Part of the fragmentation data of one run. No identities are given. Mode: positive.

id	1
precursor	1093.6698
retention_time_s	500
MZ|Relative intensity
1093.668|1000
921.561|607
577.337|445
749.445|384
922.561|333
805.473|287
661.360|270
575.347|263
603.344|250
615.349|245
531.324|235
431.242|216
659.376|212
589.337|211

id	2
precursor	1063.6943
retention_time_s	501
MZ|Relative intensity
1063.696|1000
903.583|228
904.589|193
933.556|193
773.448|137
589.334|110
743.469|103
627.350|99
934.569|98
917.600|90
613.331|84
1061.670|80
901.603|75
603.348|72

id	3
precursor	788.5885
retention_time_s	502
MZ|Relative intensity
184.075|1000
300.290|259
138.094|254
290.249|150
257.228|133
274.253|127
275.237|117
308.256|117
273.221|110
292.261|88
185.079|84
156.105|80
126.094|73
274.231|73

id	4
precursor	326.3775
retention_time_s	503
MZ|Relative intensity
326.375|1000
324.337|50
249.181|33
163.153|29
284.291|28
140.097|27
223.129|26
179.080|26
128.110|24
184.988|23

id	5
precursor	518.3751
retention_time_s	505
MZ|Relative intensity
361.192|1000
417.254|394
305.130|270
362.194|224
473.316|130
418.258|100
249.068|57
306.132|51
474.321|44

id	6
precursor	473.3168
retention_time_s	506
MZ|Relative intensity
361.192|1000
305.129|640
249.068|270
362.194|203
417.255|126
306.132|97
250.073|50

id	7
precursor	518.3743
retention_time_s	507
MZ|Relative intensity
361.192|1000
417.253|360
305.129|323
362.195|238
473.317|118
418.257|115
306.134|63
249.068|54

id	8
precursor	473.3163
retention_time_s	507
MZ|Relative intensity
361.192|1000
305.130|639
249.067|208
362.197|202
417.255|137
306.133|131
250.067|77

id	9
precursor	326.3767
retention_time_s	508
MZ|Relative intensity
326.376|1000
284.293|132
324.365|46
282.308|44
324.325|37
209.123|36
270.316|34
151.060|29
202.183|29
122.106|27
280.270|27
268.303|26
285.181|26

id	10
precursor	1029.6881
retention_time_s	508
MZ|Relative intensity
1029.690|1000
941.594|579
869.574|402
942.599|375
335.220|371
1027.672|367
757.482|351
717.457|334
629.365|327
939.587|303
781.487|301
769.482|241
669.387|238
870.589|231

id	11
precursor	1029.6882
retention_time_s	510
MZ|Relative intensity
1029.696|1000
1027.673|377
941.592|351
869.583|309
741.448|287
942.603|282
557.344|259
701.475|226
757.501|224
699.439|204
939.587|198
629.370|194
781.482|192
613.380|189

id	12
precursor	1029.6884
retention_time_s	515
MZ|Relative intensity
941.597|1000
1029.687|568
942.605|524
853.514|443
335.220|287
854.511|286
923.584|247
943.606|193
755.473|166
739.478|162
617.373|154
907.592|146
445.255|145
740.474|139

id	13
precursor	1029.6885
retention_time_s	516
MZ|Relative intensity
941.597|1000
1029.689|742
942.600|547
853.508|501
854.513|253
335.219|239
907.590|210
943.605|200
923.586|198
739.473|193
755.467|186
781.484|162
908.590|161
683.453|159

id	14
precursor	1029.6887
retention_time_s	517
MZ|Relative intensity
941.598|1000
1029.686|674
942.602|569
853.507|427
781.486|357
854.510|241
629.368|205
923.589|200
943.608|199
795.502|197
782.492|158
763.476|153
335.219|151
779.500|147

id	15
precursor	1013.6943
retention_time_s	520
MZ|Relative intensity
925.607|1000
1013.684|758
926.602|564
907.601|378
335.221|359
908.602|357
701.462|335
259.206|306
265.143|299
837.518|292
725.464|262
629.374|261
797.494|257
1011.701|249

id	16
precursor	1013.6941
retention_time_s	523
MZ|Relative intensity
925.605|1000
1013.693|977
926.602|361
701.464|348
335.220|281
685.464|273
629.368|258
781.485|224
741.478|213
907.588|206
853.582|204
765.490|196
869.573|186
927.610|179

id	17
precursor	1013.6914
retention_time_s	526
MZ|Relative intensity
923.584|1000
1011.684|934
1013.688|735
925.604|628
924.582|418
739.473|398
907.598|398
865.584|375
885.580|369
926.597|355
699.448|344
317.207|320
755.485|292
851.568|285

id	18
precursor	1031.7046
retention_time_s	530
MZ|Relative intensity
1031.702|1000
943.615|611
589.336|344
944.617|295
629.365|283
741.454|213
755.474|192
641.362|189
871.591|187
901.568|168
783.502|153
739.472|147
742.462|146
813.478|145

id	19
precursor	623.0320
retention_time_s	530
MZ|Relative intensity
540.006|1000
623.032|932
477.989|390
558.016|321
475.992|243
393.970|204
455.986|197
620.704|192
413.976|129
415.971|124
331.953|111
541.007|104
351.958|91
289.940|68

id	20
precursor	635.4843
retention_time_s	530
MZ|Relative intensity
547.398|1000
213.075|383
395.276|374
548.397|306
617.474|301
396.274|196
198.084|170
618.471|166
633.448|160
173.122|156
465.353|134
535.398|123
184.073|121
227.090|121

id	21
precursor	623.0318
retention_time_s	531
MZ|Relative intensity
540.006|1000
623.031|883
477.988|435
558.018|308
393.969|281
475.993|240
455.988|184
620.706|180
413.976|133
541.009|124
331.953|117
415.972|117
351.960|82
289.943|73

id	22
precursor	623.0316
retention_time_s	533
MZ|Relative intensity
623.031|1000
540.006|937
477.989|363
558.016|347
620.706|202
393.970|194
475.994|185
455.986|158
413.975|128
415.972|118
541.006|114
331.952|112
351.959|85
457.982|71

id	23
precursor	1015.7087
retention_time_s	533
MZ|Relative intensity
1015.715|1000
927.619|557
928.631|449
1013.687|295
701.461|279
741.484|259
855.584|256
335.221|216
885.593|210
727.472|209
887.575|202
253.066|187
925.608|187
501.346|185

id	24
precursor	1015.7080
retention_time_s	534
MZ|Relative intensity
1015.708|1000
927.622|723
885.576|418
925.607|358
1013.695|309
741.461|304
928.619|267
797.482|239
755.478|220
867.571|207
725.465|206
781.501|200
615.391|193
773.492|191

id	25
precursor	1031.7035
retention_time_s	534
MZ|Relative intensity
1029.687|1000
1031.704|700
825.502|570
739.472|566
941.599|559
942.601|555
757.491|552
669.395|532
335.223|452
445.252|434
943.606|400
725.484|391
557.344|382
433.255|360

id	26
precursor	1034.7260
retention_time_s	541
MZ|Relative intensity
1034.722|1000
589.334|514
903.588|462
587.357|337
743.470|275
771.491|267
904.596|253
618.365|227
590.345|226
769.488|222
687.485|208
377.225|204
942.594|202
181.047|184

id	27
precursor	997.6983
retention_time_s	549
MZ|Relative intensity
909.609|1000
781.486|970
335.218|907
821.527|854
910.613|746
317.210|617
997.698|584
669.399|583
891.598|531
727.478|446
739.490|442
181.050|439
740.490|408
757.483|405

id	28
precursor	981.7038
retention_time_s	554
MZ|Relative intensity
893.612|1000
981.710|594
741.488|553
894.608|490
781.526|352
335.216|312
581.383|294
669.478|282
805.513|268
875.591|264
763.523|262
545.338|260
711.474|255
685.452|253

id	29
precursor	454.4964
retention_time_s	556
MZ|Relative intensity
300.326|1000
452.520|236
301.329|227
282.313|93

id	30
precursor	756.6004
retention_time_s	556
MZ|Relative intensity
276.268|1000
277.268|270
184.076|253
558.518|188
300.294|158
294.279|157
109.107|150
259.241|106
577.542|101
260.245|86
301.297|79
576.534|72
108.086|72
338.309|68

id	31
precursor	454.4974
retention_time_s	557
MZ|Relative intensity
300.325|1000
452.517|290
301.329|226
282.318|86

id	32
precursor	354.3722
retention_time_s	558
MZ|Relative intensity
354.372|1000
312.365|14
352.355|12

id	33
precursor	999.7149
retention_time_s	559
MZ|Relative intensity
911.625|1000
823.533|741
912.625|531
999.710|332
893.615|291
429.259|273
739.479|263
433.260|241
824.540|240
740.476|227
335.220|220
913.624|208
757.481|205
627.395|199

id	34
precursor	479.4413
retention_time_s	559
MZ|Relative intensity
479.445|1000
328.357|307
256.297|218
135.117|208
437.325|97
180.056|92
127.075|89
144.179|88
107.089|84
477.427|74
291.216|73
340.388|70
434.365|70
477.391|70

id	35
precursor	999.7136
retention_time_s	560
MZ|Relative intensity
911.624|1000
999.709|492
912.629|461
823.543|304
335.215|265
893.600|252
517.350|248
445.255|212
265.140|198
240.062|198
894.605|195
824.528|192
281.133|188
505.271|188

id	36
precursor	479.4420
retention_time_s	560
MZ|Relative intensity
328.364|1000
479.435|650
270.192|361
267.270|316
228.268|304
310.351|285
123.127|262
462.513|259
240.260|240
226.223|217
151.139|209

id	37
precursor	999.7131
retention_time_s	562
MZ|Relative intensity
911.626|1000
629.372|833
999.713|748
781.484|649
912.626|612
669.400|545
893.608|412
557.347|365
739.477|339
630.367|322
783.498|313
823.538|306
869.576|303
851.567|296

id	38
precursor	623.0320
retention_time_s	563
MZ|Relative intensity
540.006|1000
623.031|998
477.988|419
558.017|335
620.705|322
393.969|238
475.993|224
455.989|199
413.977|163
415.973|140
541.005|139
351.959|124
331.953|121
300.325|80

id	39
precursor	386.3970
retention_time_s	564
MZ|Relative intensity
284.332|1000
300.326|728
282.314|600
285.335|208
368.385|159
283.314|157
301.330|147
386.395|62

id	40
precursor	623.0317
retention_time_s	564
MZ|Relative intensity
623.032|1000
540.006|972
477.990|393
620.705|360
558.014|309
475.993|267
455.986|211
393.970|180
415.972|123
413.976|120
541.009|112
300.324|96
331.954|92
289.945|91

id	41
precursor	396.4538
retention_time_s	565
MZ|Relative intensity
396.454|1000
310.345|134
272.292|58
328.359|55
200.238|50
354.367|41
284.334|37
144.142|36
394.340|30
380.391|30
311.354|29
253.194|26
187.120|26
324.306|26

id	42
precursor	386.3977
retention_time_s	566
MZ|Relative intensity
284.330|1000
300.326|710
282.316|633
285.333|272
368.385|191
301.327|139
338.379|113
283.320|112
369.391|56
184.209|52
339.377|44

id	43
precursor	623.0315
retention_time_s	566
MZ|Relative intensity
623.033|1000
540.005|906
620.706|389
477.990|362
558.018|349
393.969|231
475.993|198
455.983|189
300.325|130
541.008|120
331.953|117
415.969|115
413.978|113
351.960|83

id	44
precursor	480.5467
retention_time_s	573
MZ|Relative intensity
480.549|1000
328.357|165
329.363|75
109.104|44
356.389|42
112.082|35
159.118|33
284.329|32
278.284|26
282.313|26
294.277|26

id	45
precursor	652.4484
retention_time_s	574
MZ|Relative intensity
495.264|1000
551.333|566
439.204|549
496.265|346
552.331|308
649.745|305
607.395|300
608.394|233
648.738|173
650.738|136
383.137|121
313.275|105
553.344|96
191.182|79

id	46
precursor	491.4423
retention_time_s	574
MZ|Relative intensity
491.439|1000
489.426|226
489.356|53
449.239|44
149.017|42
242.291|42
397.805|41
343.825|36
150.023|35
268.316|35
126.083|35
409.382|33
116.069|33
170.093|32

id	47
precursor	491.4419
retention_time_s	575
MZ|Relative intensity
491.439|1000
489.422|549
318.792|92
280.865|71
147.120|58
489.320|58
173.099|55
220.131|54
336.818|53
186.220|52
324.822|43

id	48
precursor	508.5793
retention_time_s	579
MZ|Relative intensity
508.579|1000
356.387|198
254.248|74
357.390|38
256.301|36
282.280|34
338.369|28
256.263|26
284.332|20
506.570|18
310.307|13
255.255|13
340.393|12
356.327|10

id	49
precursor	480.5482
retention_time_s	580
MZ|Relative intensity
480.548|1000
328.361|142
256.300|58
478.532|36
356.390|33
312.364|30
352.393|29
105.075|25
311.353|25
310.345|23
299.071|22
177.087|21
181.083|20

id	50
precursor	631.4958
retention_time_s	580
MZ|Relative intensity
474.312|1000
530.376|634
475.316|359
586.438|268
418.252|239
531.377|161
587.443|113
362.190|63
476.318|61
419.252|47

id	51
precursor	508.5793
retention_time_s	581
MZ|Relative intensity
508.579|1000
356.388|145
256.301|28
357.394|23
256.265|19
254.251|19
338.372|17
257.302|16
284.330|15
506.568|12
339.382|11
282.277|10
506.595|10
284.292|9

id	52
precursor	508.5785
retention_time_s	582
MZ|Relative intensity
508.579|1000
356.386|167
256.300|38
357.394|30
338.382|21
284.333|17
226.215|15
506.554|14
254.252|9
492.568|8
253.267|8

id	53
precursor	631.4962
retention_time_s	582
MZ|Relative intensity
474.311|1000
530.376|598
586.436|356
531.380|279
475.314|249
587.442|193
418.247|141
631.490|61
476.314|57
419.251|56
362.191|49
532.371|46

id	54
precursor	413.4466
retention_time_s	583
MZ|Relative intensity
368.385|1000
394.437|907
369.389|436
395.453|152
413.448|77
352.387|67
353.395|67
370.392|66
396.450|49
241.199|46
354.416|44
411.438|44
156.175|43
95.094|40

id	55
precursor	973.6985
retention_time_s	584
MZ|Relative intensity
885.609|1000
973.687|410
886.605|343
813.581|276
725.505|268
501.359|231
713.504|224
739.513|215
827.610|204
333.203|179
814.588|178
661.470|176
811.600|175
726.501|170

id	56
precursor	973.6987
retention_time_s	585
MZ|Relative intensity
885.602|1000
973.690|828
886.607|567
813.594|481
701.494|449
725.498|376
645.464|321
827.603|274
739.510|228
515.373|223
887.628|213
461.355|212
317.207|209
447.346|208

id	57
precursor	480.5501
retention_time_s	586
MZ|Relative intensity
480.548|1000
256.297|95
328.355|75
356.384|58
228.269|52
329.361|34
478.264|34
283.134|31
352.394|28
97.104|27
233.149|26
111.048|25
340.357|25
223.097|24

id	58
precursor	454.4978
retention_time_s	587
MZ|Relative intensity
300.325|1000
301.329|191
452.521|101
282.315|51

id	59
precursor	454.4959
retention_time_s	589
MZ|Relative intensity
300.326|1000
301.329|221
452.518|154
282.311|43

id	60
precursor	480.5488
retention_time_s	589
MZ|Relative intensity
480.546|1000
328.356|150
256.300|83
312.357|47
228.277|44
100.086|39
356.383|37
123.049|31
329.356|28
161.132|28
313.372|27
427.432|27
272.292|26
478.314|26

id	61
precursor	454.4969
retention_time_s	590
MZ|Relative intensity
300.326|1000
301.330|184
452.517|181
282.313|72

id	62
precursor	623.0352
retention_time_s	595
MZ|Relative intensity
620.706|1000
540.004|762
623.032|655
477.987|364
300.326|326
558.016|192
393.969|169
455.991|164
475.991|142
413.977|120
331.951|80
541.013|79
415.972|79
287.945|68

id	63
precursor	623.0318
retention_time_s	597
MZ|Relative intensity
620.705|1000
540.007|864
623.033|848
477.990|364
558.019|295
475.995|291
300.326|269
455.989|241
331.952|193
393.969|166
413.980|141
415.975|141
351.957|113
457.978|113

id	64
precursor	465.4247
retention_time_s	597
MZ|Relative intensity
465.425|1000
297.242|77
463.265|56
256.296|51
205.165|41
263.092|39
140.106|38
340.395|38
149.098|37
463.298|35

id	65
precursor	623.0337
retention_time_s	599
MZ|Relative intensity
620.705|1000
623.031|679
540.007|612
300.324|378
477.986|277
558.018|196
475.990|172
455.986|130
415.979|106
393.967|105
351.957|93
413.974|89
331.957|74
541.010|71

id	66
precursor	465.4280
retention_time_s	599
MZ|Relative intensity
465.424|1000
108.048|69
356.390|62
177.093|61
340.419|58
300.071|56
237.109|55
201.165|54

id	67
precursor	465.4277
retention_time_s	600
MZ|Relative intensity
465.428|1000
212.238|79
149.025|59
95.091|58
312.337|57
186.096|50
338.374|46
340.395|45
158.190|42
427.427|42

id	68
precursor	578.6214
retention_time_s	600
MZ|Relative intensity
578.624|1000
300.325|458
284.330|151
326.377|91
295.299|76
301.336|74
298.305|64
268.275|61
270.317|61
235.171|56
575.419|55
576.412|47
328.343|46
213.145|43

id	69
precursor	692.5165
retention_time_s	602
MZ|Relative intensity
535.335|1000
591.394|764
536.341|383
647.466|318
592.399|225
593.403|191
648.473|140
537.335|104
479.270|89
537.309|87
536.292|55
437.259|48
564.325|44
538.340|43

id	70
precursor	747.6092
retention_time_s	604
MZ|Relative intensity
747.614|1000
102.104|35
107.092|31
184.073|30
277.186|28
335.204|27
235.139|26
467.381|26
491.373|25
745.595|25
237.218|24
204.155|23
179.152|23
481.330|23

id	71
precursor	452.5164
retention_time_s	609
MZ|Relative intensity
452.514|1000
300.324|434
282.314|82
301.331|81
200.242|78
356.383|63
95.092|53
366.401|51
298.295|50
410.446|39
284.336|38
187.034|36
324.286|36
409.405|36

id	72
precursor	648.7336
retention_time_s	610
MZ|Relative intensity
648.733|1000
646.731|142
340.386|47
151.075|43
245.189|42
147.030|40
489.199|39
219.101|38
326.324|36
404.319|36
254.957|35
429.332|35
615.606|35
221.155|34

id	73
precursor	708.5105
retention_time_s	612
MZ|Relative intensity
495.264|1000
551.326|992
607.389|799
663.453|452
552.329|366
608.393|321
496.267|289
664.456|206
439.201|177
553.334|72
609.397|65
497.271|53
665.460|45
440.206|44

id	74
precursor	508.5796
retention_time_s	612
MZ|Relative intensity
508.580|1000
356.390|364
338.379|65
357.393|57
284.336|36
256.297|32
339.383|32
257.305|31
340.386|25
505.425|22
254.250|20
184.130|19
226.049|18

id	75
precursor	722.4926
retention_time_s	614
MZ|Relative intensity
685.435|1000
551.327|727
495.265|702
607.391|476
663.455|255
552.332|238
608.396|216
496.269|206
439.203|136
664.454|115
686.441|60
609.401|55
497.271|47

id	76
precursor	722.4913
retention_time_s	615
MZ|Relative intensity
685.436|1000
551.326|522
495.264|512
607.390|369
663.455|183
552.332|172
496.268|152
608.391|139
664.457|97
439.203|92
686.436|78

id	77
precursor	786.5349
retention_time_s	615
MZ|Relative intensity
124.091|1000
551.326|198
607.388|193
495.265|187
663.447|160
125.087|158
123.095|114
608.392|97
552.330|96
184.074|75
664.459|64

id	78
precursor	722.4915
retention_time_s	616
MZ|Relative intensity
685.434|1000
495.264|410
551.327|323
607.390|208
496.266|127
552.331|127
663.452|109
439.201|94
608.393|91
686.439|62
664.454|52

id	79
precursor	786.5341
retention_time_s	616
MZ|Relative intensity
124.091|1000
607.391|117
125.089|112
551.327|105
495.260|102
184.072|75
663.446|64
552.329|44

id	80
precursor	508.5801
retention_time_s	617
MZ|Relative intensity
508.579|1000
356.388|126
256.299|41
338.380|21
357.394|19
284.340|15
340.388|10
284.318|9
490.073|7
488.456|7
356.315|7
339.383|6
449.195|6
251.059|6

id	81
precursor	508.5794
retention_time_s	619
MZ|Relative intensity
508.580|1000
356.387|119
284.332|32
357.392|23
338.376|21
506.555|15
256.305|13
340.397|9
506.592|6
114.131|6
109.101|6
282.305|6
97.111|6
176.989|5

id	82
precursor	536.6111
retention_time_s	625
MZ|Relative intensity
536.611|1000
282.279|126
284.330|34
283.282|24
299.305|22
281.294|16
534.598|12
300.308|7
285.333|6

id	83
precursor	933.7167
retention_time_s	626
MZ|Relative intensity
805.592|1000
806.592|690
807.597|219
653.438|131
207.096|114
293.207|112
525.352|111
503.252|110
161.135|93
712.478|92
533.328|91
526.378|89
585.375|88
693.474|83

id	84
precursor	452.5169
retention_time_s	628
MZ|Relative intensity
452.517|1000
300.325|213
356.385|47
282.319|42
95.088|36
198.228|33
200.231|30
327.403|30
308.806|29
376.301|29
169.157|29
340.378|27
308.113|26
338.385|26

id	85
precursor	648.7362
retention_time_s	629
MZ|Relative intensity
648.736|1000
646.708|109
282.318|61
367.389|36
392.249|36
235.130|35
277.129|35
287.197|33
246.195|33
646.646|32
133.109|30

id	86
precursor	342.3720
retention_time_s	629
MZ|Relative intensity
340.392|1000
254.282|373
272.295|142
255.286|112
282.313|45

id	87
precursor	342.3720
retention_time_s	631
MZ|Relative intensity
340.393|1000
254.285|300
272.293|175
255.291|68
342.374|54
273.298|50

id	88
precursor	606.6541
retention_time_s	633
MZ|Relative intensity
606.653|1000
296.331|228
590.657|131
352.387|127
284.332|110
604.661|106
328.363|101
353.406|80
356.392|79
370.397|68
464.444|63
419.250|60
564.964|57
537.011|56

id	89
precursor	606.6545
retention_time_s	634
MZ|Relative intensity
606.654|1000
284.299|118
328.356|69
323.336|62
356.383|57
296.333|56
267.266|51
295.300|48
282.305|45
272.248|42
341.385|41
352.389|41
568.363|41
519.321|40

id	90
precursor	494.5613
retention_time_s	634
MZ|Relative intensity
494.560|1000
338.377|147
356.389|121
268.307|70
274.817|67
352.394|64
426.832|63
282.322|62
492.543|61
426.788|59
228.267|59
227.147|58
267.003|55
195.067|51

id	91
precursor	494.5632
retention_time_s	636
MZ|Relative intensity
494.564|1000
282.323|98
268.301|95
121.108|88
356.388|88
342.367|71
365.164|64
492.454|61
238.258|57
492.551|57
139.137|55
255.891|53
308.819|50
336.787|50

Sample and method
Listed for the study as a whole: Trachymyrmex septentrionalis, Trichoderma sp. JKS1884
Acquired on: maXis
Extract: dichloromethane:methanol 2:1
Time: day 0
Treatment: PBS control
Material: fungus garden
Dataset: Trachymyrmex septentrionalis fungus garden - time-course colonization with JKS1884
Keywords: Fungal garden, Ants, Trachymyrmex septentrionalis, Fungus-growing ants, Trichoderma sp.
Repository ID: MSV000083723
